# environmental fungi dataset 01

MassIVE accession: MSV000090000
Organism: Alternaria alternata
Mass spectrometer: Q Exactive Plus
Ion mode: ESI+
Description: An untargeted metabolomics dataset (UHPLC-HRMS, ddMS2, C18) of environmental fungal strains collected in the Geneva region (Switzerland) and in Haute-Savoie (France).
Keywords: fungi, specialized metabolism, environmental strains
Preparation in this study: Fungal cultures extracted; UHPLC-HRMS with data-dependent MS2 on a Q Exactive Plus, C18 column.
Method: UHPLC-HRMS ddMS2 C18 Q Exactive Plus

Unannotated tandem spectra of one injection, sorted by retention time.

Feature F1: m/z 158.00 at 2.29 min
78.998   132
97.008   479
106.992   254
125.003   999
139.018   45

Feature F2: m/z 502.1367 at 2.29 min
121.029   79
161.060   35
189.055   276
219.065   999
484.126   41
502.137   209

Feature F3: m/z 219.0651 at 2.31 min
65.039   10
81.034   38
105.070   12
121.029   189
133.065   18
139.039   25
149.023   22
161.060   73
176.047   14
189.055   321
204.042   12
219.065   999

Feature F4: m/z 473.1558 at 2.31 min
70.066   118
86.097   86
206.057   106
219.065   62
269.081   76
281.069   145
296.092   357
324.086   292
341.113   999
342.097   214
473.152   462

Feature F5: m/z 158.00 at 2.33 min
78.998   146
97.008   523
106.992   294
125.003   999
139.018   42

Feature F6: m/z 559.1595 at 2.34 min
121.029   84
161.060   46
189.055   319
219.065   999
541.148   53
559.160   268

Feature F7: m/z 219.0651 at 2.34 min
81.034   33
105.070   11
121.029   171
133.065   16
139.039   18
149.023   18
161.060   64
176.047   15
189.055   299
219.065   999

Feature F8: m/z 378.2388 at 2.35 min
69.071   96
70.066   120
72.082   551
86.097   999
120.081   88
166.087   62
185.165   475
213.160   684
265.155   46
378.240   143

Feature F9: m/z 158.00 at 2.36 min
78.998   141
97.008   507
106.992   278
125.003   999
139.018   44

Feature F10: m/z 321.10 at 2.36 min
121.029   43
189.055   234
214.062   34
219.065   680
231.065   32
233.081   102
241.086   49
242.057   67
243.065   39
249.076   30
257.081   239
261.075   61
275.091   43
285.076   362
303.086   999
321.097   236

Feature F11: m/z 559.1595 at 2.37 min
65.999   31
121.029   62
161.060   36
189.055   294
219.065   999
541.149   65
559.159   290

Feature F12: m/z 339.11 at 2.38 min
70.066   77
189.055   233
219.065   646
233.081   95
241.086   54
257.081   255
261.075   73
285.075   303
303.086   999
321.096   311

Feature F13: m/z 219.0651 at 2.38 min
81.034   40
105.070   12
121.029   179
133.065   17
139.039   27
149.023   20
161.060   66
176.047   14
189.055   321
204.042   14
219.065   999

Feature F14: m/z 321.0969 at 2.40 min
70.066   53
86.097   35
121.028   47
189.055   234
214.062   34
219.065   791
231.065   34
233.081   80
241.085   52
242.057   75
243.065   37
247.098   31
249.076   33
257.081   252
261.076   66
275.091   47
285.076   389
303.086   999
321.097   221

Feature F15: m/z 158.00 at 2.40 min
78.998   139
97.008   490
106.992   285
125.003   999
139.018   45

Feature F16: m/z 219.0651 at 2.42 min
65.039   10
81.034   31
105.070   12
121.029   176
133.065   16
139.039   26
149.023   22
161.060   65
176.047   13
189.055   306
204.042   13
219.065   999

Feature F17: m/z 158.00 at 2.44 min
78.998   153
97.008   471
106.992   273
125.003   999
139.018   42

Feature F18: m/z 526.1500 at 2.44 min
70.066   56
121.029   84
161.060   43
189.055   317
219.065   999
397.106   35
526.150   187

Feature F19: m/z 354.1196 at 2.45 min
70.066   30
121.029   71
161.060   39
189.055   271
219.065   999
354.120   191

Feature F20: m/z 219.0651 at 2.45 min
81.034   38
105.070   13
121.029   174
133.065   17
139.039   30
149.023   22
161.060   66
176.047   11
189.055   306
204.042   11
219.065   999

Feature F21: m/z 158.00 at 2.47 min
78.998   149
97.008   470
106.992   271
125.003   999
139.018   40

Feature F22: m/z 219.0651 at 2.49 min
65.039   10
81.034   34
105.070   11
121.029   166
133.065   17
139.039   32
149.023   18
161.060   62
176.047   16
189.055   289
204.041   14
219.065   999

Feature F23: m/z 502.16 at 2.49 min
70.066   139
86.097   35
121.028   60
189.055   262
219.065   999
302.149   108
370.114   334
502.157   157

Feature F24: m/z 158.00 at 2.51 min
78.998   144
97.008   468
106.992   267
125.003   999
139.018   44

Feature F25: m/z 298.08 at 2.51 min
70.066   85
73.048   293
74.047   64
74.051   41
86.097   61
87.864   46
91.058   565
92.057   67
122.910   55
225.043   162
226.043   225
230.000   49
267.999   999
282.052   462
284.030   523

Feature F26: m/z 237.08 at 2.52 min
121.029   114
161.060   55
189.055   270
219.065   999

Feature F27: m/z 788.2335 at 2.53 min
121.029   98
161.060   40
189.055   336
219.065   999
656.192   185
788.231   261

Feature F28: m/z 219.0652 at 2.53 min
81.034   35
105.070   11
121.029   175
133.065   17
139.039   19
149.023   21
161.060   65
176.047   12
189.055   304
204.042   10
219.065   999

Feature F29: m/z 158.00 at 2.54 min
78.998   142
97.008   470
106.992   283
125.003   999
139.018   47

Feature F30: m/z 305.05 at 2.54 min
189.055   44
219.065   57
223.024   61
241.047   999
245.045   61
287.092   391
